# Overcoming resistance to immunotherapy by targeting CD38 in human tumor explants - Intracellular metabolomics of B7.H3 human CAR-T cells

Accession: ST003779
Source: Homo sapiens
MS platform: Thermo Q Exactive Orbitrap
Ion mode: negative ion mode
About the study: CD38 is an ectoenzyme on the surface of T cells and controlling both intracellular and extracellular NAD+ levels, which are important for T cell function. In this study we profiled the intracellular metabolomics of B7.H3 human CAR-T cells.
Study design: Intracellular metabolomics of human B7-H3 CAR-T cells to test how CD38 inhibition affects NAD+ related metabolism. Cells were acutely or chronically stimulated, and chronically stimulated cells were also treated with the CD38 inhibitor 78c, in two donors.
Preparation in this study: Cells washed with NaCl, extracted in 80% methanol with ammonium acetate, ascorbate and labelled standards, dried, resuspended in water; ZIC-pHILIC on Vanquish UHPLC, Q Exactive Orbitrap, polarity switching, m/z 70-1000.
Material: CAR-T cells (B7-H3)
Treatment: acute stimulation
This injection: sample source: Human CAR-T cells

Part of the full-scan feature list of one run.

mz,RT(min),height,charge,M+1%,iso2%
391.032,8.72,3.2e6,1,14,-
191.019,8.74,2.5e7,1,7,2
94.925,8.74,2.9e6,-,-,-
198.954,8.74,2.6e6,-,-,-
294.993,8.74,1.7e6,-,-,-
129.019,8.76,4.7e7,1,6,1
208.934,8.76,7.8e6,-,-,-
92.928,8.76,3.7e6,-,-,-
210.931,8.76,3.3e6,-,-,-
199.049,8.76,2.8e6,-,-,-
85.029,8.76,2.6e6,-,-,-
118.051,8.76,2.5e6,-,-,-
319.006,8.76,2.5e6,1,17,27
330.918,8.76,2.1e6,1,21,35
134.046,8.76,2.1e6,-,-,-
286.911,8.76,1.9e6,-,-,-
283.029,8.76,1.8e6,-,-,-
383.046,8.76,1.7e6,-,-,-
215.032,8.78,4.8e7,1,6,33
219.050,8.78,6.2e6,1,10,-
379.068,8.78,4.1e6,1,17,-
308.098,8.78,3.3e6,1,12,-
123.061,8.78,3.1e6,-,-,-
147.029,8.78,3.0e6,-,-,-
105.019,8.78,2.9e6,-,-,-
323.061,8.78,2.2e6,1,18,-
187.024,8.78,1.9e6,-,-,-
285.025,8.78,1.6e6,-,-,-
390.981,8.78,1.4e6,-,-,-
174.040,8.80,1.3e7,1,7,-
201.051,8.80,2.3e6,1,10,-
351.073,8.80,2.2e6,1,16,-
226.996,8.82,1.8e7,1,6,28
231.062,8.82,1.1e7,1,9,2
89.024,8.82,2.1e6,-,-,-
111.008,8.82,2.0e6,-,-,-
292.072,8.84,1.3e7,1,9,31
242.079,8.84,1.3e7,1,8,-
217.035,8.84,3.3e6,1,6,-
231.051,8.84,1.5e6,-,-,-
163.073,8.86,5.3e6,-,-,-
364.118,8.86,2.0e6,1,16,-
170.093,8.86,1.9e6,-,-,-
197.807,8.88,2.5e6,-,-,-
195.810,8.88,1.8e6,-,-,-
439.148,8.88,1.7e6,1,22,-
197.021,8.89,5.2e6,1,6,-
337.105,8.89,3.6e6,1,8,-
171.006,8.91,2.1e7,1,3,-
318.095,8.91,1.5e7,1,9,2
256.095,8.91,6.7e6,1,8,-
365.053,8.91,5.3e6,1,12,-
309.063,8.91,4.9e6,1,12,27
336.062,8.91,2.3e6,-,-,-
294.082,8.91,1.8e6,1,13,-
337.058,8.93,9.2e6,1,13,-
422.143,8.97,3.3e6,1,19,-
130.051,8.97,2.0e6,-,-,-
165.040,8.99,3.7e8,1,6,1
339.074,8.99,2.9e8,1,11,3
338.077,8.99,7.1e7,-,-,-
331.088,8.99,4.0e6,1,12,3
187.022,8.99,2.9e6,1,7,-
191.036,8.99,1.6e6,-,-,-
353.069,9.01,4.4e6,1,14,-
92.047,9.03,1.6e6,-,-,-
268.017,9.03,1.5e6,-,-,-
94.980,9.05,2.2e7,-,-,-
269.013,9.05,5.6e6,1,5,3
353.053,9.05,3.0e6,1,15,-
307.047,9.05,2.0e6,1,13,-
353.089,9.11,5.2e6,1,12,-
346.991,9.12,2.8e6,1,12,6
226.996,9.14,2.2e6,1,7,34
235.045,9.14,1.8e6,1,10,-
343.041,9.14,1.8e6,1,16,6
115.003,9.26,2.5e6,-,-,-
245.030,9.26,1.4e6,1,11,-
101.024,9.28,3.1e6,-,-,-
165.019,9.28,1.8e6,1,9,-
145.061,9.30,1.6e7,1,6,-
662.102,9.32,3.5e6,1,24,7
119.035,9.32,1.8e6,-,-,-
540.052,9.32,1.7e6,1,17,-
128.035,9.34,1.9e6,-,-,-
367.051,9.36,1.1e7,1,13,4
349.058,9.36,1.8e6,1,10,-
271.003,9.38,3.2e6,-,-,-
124.007,9.39,8.5e7,1,0,5
249.021,9.39,1.8e6,-,-,-
300.039,9.41,4.1e6,1,10,6
125.010,9.41,1.8e6,-,-,-
375.037,9.43,4.3e6,1,15,4
347.042,9.43,1.7e6,1,14,-
339.056,9.43,1.6e6,-,-,-
201.021,9.43,1.6e6,1,9,-
175.024,9.45,3.9e8,1,7,1
359.042,9.45,3.0e7,1,13,3
351.056,9.45,1.1e7,1,15,3
115.003,9.45,1.0e7,1,4,1
317.031,9.45,7.6e6,1,11,3
358.046,9.45,7.5e6,-,-,-
421.096,9.45,5.4e6,1,15,3
278.998,9.45,3.7e6,1,5,5
114.019,9.45,3.1e6,-,-,-
131.046,9.45,1.9e6,-,-,-
316.035,9.45,1.8e6,-,-,-
174.017,9.47,6.5e6,-,-,-
129.019,9.47,3.6e6,-,-,-
175.031,9.49,2.0e6,-,-,-
322.021,9.49,1.5e6,-,-,-
94.980,9.51,2.0e7,-,-,-
186.004,9.53,1.6e7,1,6,1
362.036,9.53,7.1e6,1,17,4
114.019,9.53,3.9e6,1,6,-
161.045,9.53,2.0e6,-,-,-
261.072,9.55,5.7e6,1,10,2
273.024,9.66,5.4e6,1,12,3
243.014,9.70,1.2e7,1,9,2
171.030,9.70,1.8e6,1,7,-
94.980,9.72,2.0e7,-,-,-
306.076,9.72,1.0e7,1,11,4
309.080,9.72,3.4e6,1,8,5
172.958,9.72,2.5e6,-,-,-
219.050,9.74,1.8e6,1,8,-
214.048,9.78,1.3e7,1,6,-
319.078,9.84,3.4e6,1,13,-
247.045,9.84,1.5e6,-,-,-
146.046,9.86,1.3e8,1,6,1
94.980,9.86,2.1e7,-,-,-
128.035,9.86,2.0e7,1,5,1
152.059,9.86,1.1e7,-,-,-
102.056,9.86,6.3e6,1,5,-
315.080,9.86,3.7e6,1,10,-
168.027,9.86,3.4e6,1,5,-
101.024,9.86,2.8e6,-,-,-
174.040,9.88,2.6e7,1,6,1
182.058,9.88,4.4e6,1,6,-
96.969,9.88,4.3e6,-,-,-
244.058,9.88,3.2e6,1,7,16
132.030,10.03,1.9e7,1,5,1
137.040,10.03,1.1e7,-,-,-
75.009,10.05,3.6e6,1,3,-
171.006,10.11,1.1e7,1,3,-
435.077,10.11,7.3e6,1,17,4
426.022,10.11,5.7e6,1,9,-
160.025,10.13,2.7e6,1,7,-
277.056,10.15,9.2e6,1,10,2
337.105,10.15,7.5e6,1,10,2
336.108,10.15,1.6e6,-,-,-
487.099,10.22,1.9e6,1,15,-
346.007,10.22,1.4e6,1,13,9
164.056,10.24,5.2e7,1,6,1
351.102,10.24,2.3e6,1,12,-
268.029,10.24,2.2e6,-,-,-
89.024,10.26,2.1e6,-,-,-
606.074,10.30,4.6e6,1,21,5
364.069,10.30,3.5e6,1,13,-
186.038,10.30,1.9e6,-,-,-
382.079,10.30,1.6e6,1,12,-
117.019,10.32,2.3e6,1,5,-
87.009,10.38,1.0e7,-,-,-
99.009,10.38,3.1e6,-,-,-
111.008,10.40,5.9e6,-,-,-
94.980,10.44,2.3e7,-,-,-
336.104,10.44,2.0e6,-,-,-
99.008,10.46,4.4e6,-,-,-
152.980,10.46,1.6e6,1,6,-
76.970,10.46,1.5e6,-,-,-
294.993,10.47,2.4e6,1,7,-
423.038,10.47,2.0e6,-,-,-
217.016,10.47,1.4e6,-,-,-
427.053,10.49,1.6e7,1,14,4
87.008,10.49,1.5e7,1,3,-
408.046,10.49,1.2e7,-,-,-
111.008,10.49,7.8e6,1,7,4
426.056,10.49,3.8e6,-,-,-
191.019,10.51,7.9e7,1,7,2
147.030,10.51,5.4e7,1,6,1
409.042,10.51,4.8e7,1,14,4
391.032,10.51,3.8e7,1,14,3
209.030,10.51,1.9e7,1,7,-
401.057,10.51,1.3e7,1,14,4
383.046,10.51,1.3e7,1,15,4
390.036,10.51,9.5e6,-,-,-
419.067,10.51,5.3e6,1,16,5
85.029,10.51,3.0e6,-,-,-
129.019,10.53,4.5e7,1,5,1
87.008,10.53,1.4e7,1,3,-
165.040,10.53,4.9e6,1,6,-
245.030,10.53,1.8e6,1,16,-
407.027,10.57,5.7e6,1,14,-
425.037,10.57,3.4e6,1,15,-
247.030,10.57,2.8e6,-,-,-
163.024,10.57,2.8e6,1,7,-
105.019,10.57,1.9e6,-,-,-
406.031,10.57,1.6e6,-,-,-
101.024,10.59,1.0e7,1,5,-
207.014,10.59,2.6e6,1,8,5
75.009,10.61,1.5e6,-,-,-
